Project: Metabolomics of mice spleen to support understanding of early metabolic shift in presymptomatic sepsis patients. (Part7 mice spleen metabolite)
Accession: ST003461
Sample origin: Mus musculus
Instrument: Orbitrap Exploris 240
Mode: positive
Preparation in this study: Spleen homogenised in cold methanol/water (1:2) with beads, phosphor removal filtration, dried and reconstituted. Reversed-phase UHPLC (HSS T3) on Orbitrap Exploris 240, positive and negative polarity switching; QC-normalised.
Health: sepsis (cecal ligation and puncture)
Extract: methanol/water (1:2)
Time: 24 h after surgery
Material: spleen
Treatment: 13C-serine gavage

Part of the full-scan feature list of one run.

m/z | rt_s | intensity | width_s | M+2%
241.141 | 460 | 6.3e5 | 3 | -
186.149 | 460 | 6.2e5 | 3 | -
687.042 | 460 | 5.0e5 | 3 | -
187.133 | 460 | 4.5e5 | 4 | -
586.183 | 460 | 3.8e5 | 3 | -
223.132 | 460 | 3.3e5 | 3 | -
169.122 | 460 | 3.3e5 | 5 | -
332.161 | 460 | 2.5e6 | 3 | -
257.222 | 460 | 1.4e6 | 3 | -
315.134 | 460 | 7.1e5 | 3 | -
337.116 | 460 | 7.0e5 | 3 | -
144.138 | 460 | 6.6e5 | 3 | -
163.075 | 461 | 1.1e6 | 3 | -
384.296 | 461 | 5.4e5 | 4 | -
367.269 | 461 | 4.5e5 | 4 | -
239.128 | 461 | 3.5e5 | 3 | -
381.298 | 461 | 3.1e5 | 7 | -
201.148 | 462 | 3.2e5 | 7 | -
259.238 | 462 | 1.5e6 | 3 | -
217.122 | 463 | 1.1e6 | 3 | -
266.173 | 464 | 2.8e6 | 3 | -
299.062 | 464 | 5.9e5 | 3 | -
267.195 | 464 | 4.1e5 | 3 | -
378.212 | 464 | 1.3e6 | 3 | -
794.769 | 464 | 1.2e6 | 3 | -
495.224 | 464 | 1.1e6 | 3 | -
113.060 | 464 | 9.8e5 | 3 | -
749.418 | 464 | 8.9e5 | 3 | -
304.176 | 465 | 8.4e5 | 4 | -
780.804 | 465 | 3.7e5 | 4 | -
199.180 | 465 | 3.6e5 | 3 | -
135.080 | 466 | 3.0e6 | 3 | -
175.148 | 466 | 3.0e6 | 4 | -
229.180 | 466 | 2.3e6 | 4 | -
107.049 | 466 | 2.1e6 | 3 | -
149.023 | 466 | 1.9e6 | 3 | -
177.055 | 466 | 1.9e6 | 3 | -
266.152 | 466 | 1.8e6 | 4 | -
298.178 | 466 | 1.4e6 | 3 | -
890.058 | 466 | 1.3e6 | 3 | -
